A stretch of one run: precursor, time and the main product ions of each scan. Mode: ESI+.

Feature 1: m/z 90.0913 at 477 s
- minor (0-10%): 57.0574
- moderate (10-40%): 70.0651
- major (40-100%): 72.0806, 90.0914

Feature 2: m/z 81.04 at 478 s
- moderate (10-40%): 53.9978
- major (40-100%): 54.0343

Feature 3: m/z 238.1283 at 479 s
- minor (0-10%): 57.0337, 173.8682, 201.8753
- moderate (10-40%): 117.0548
- major (40-100%): 64.9275, 191.8782, 214.8948

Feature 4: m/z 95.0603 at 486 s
- moderate (10-40%): 68.0497
- major (40-100%): 53.9978, 54.0343, 95.0601

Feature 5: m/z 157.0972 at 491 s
- minor (0-10%): 54.0342, 55.0543, 55.9818, 69.0335, 72.0445, 125.8556
- moderate (10-40%): 55.0183, 82.0526, 83.0607, 95.0601, 115.0870
- major (40-100%): 70.0649, 81.0447, 98.0602, 116.0711, 139.0871, 157.0983

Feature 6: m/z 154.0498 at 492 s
- minor (0-10%): 61.9139, 63.9899, 96.0443, 97.1039, 109.0526, 110.0598
- moderate (10-40%): 80.0491, 126.0555
- major (40-100%): 108.0440, 154.0501

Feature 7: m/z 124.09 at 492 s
- minor (0-10%): 80.0491, 96.0443
- moderate (10-40%): 83.0600
- major (40-100%): 124.0867

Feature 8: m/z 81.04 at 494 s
- moderate (10-40%): 53.9978
- major (40-100%): 54.0343

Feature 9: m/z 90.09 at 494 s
- moderate (10-40%): 70.0650
- major (40-100%): 72.0805, 90.0913

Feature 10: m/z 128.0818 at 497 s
- minor (0-10%): 55.0547, 67.0414, 86.0960, 111.0554
- moderate (10-40%): 57.0448, 82.0654, 86.0598
- major (40-100%): 128.0823

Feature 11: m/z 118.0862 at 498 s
- minor (0-10%): 56.0498, 57.0337, 57.0578, 67.0872, 70.0649, 79.0712, 82.0653, 86.0597
- moderate (10-40%): 58.0651, 59.0730, 72.0805
- major (40-100%): 100.0753, 118.0861

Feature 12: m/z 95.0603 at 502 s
- moderate (10-40%): 68.0497
- major (40-100%): 53.9978, 54.0343, 95.0601

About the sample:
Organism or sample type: Homo sapiens
Acquired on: Q Exactive
Study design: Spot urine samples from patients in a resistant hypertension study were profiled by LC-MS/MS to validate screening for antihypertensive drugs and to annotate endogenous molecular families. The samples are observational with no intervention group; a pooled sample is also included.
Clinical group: resistant hypertension patients
Smoking: NonSmoker
Extract: chloroform/methanol/water (1:3:1)
Material: urine
Method: pHILIC, Q Exactive, positive mode MS/MS
Dataset: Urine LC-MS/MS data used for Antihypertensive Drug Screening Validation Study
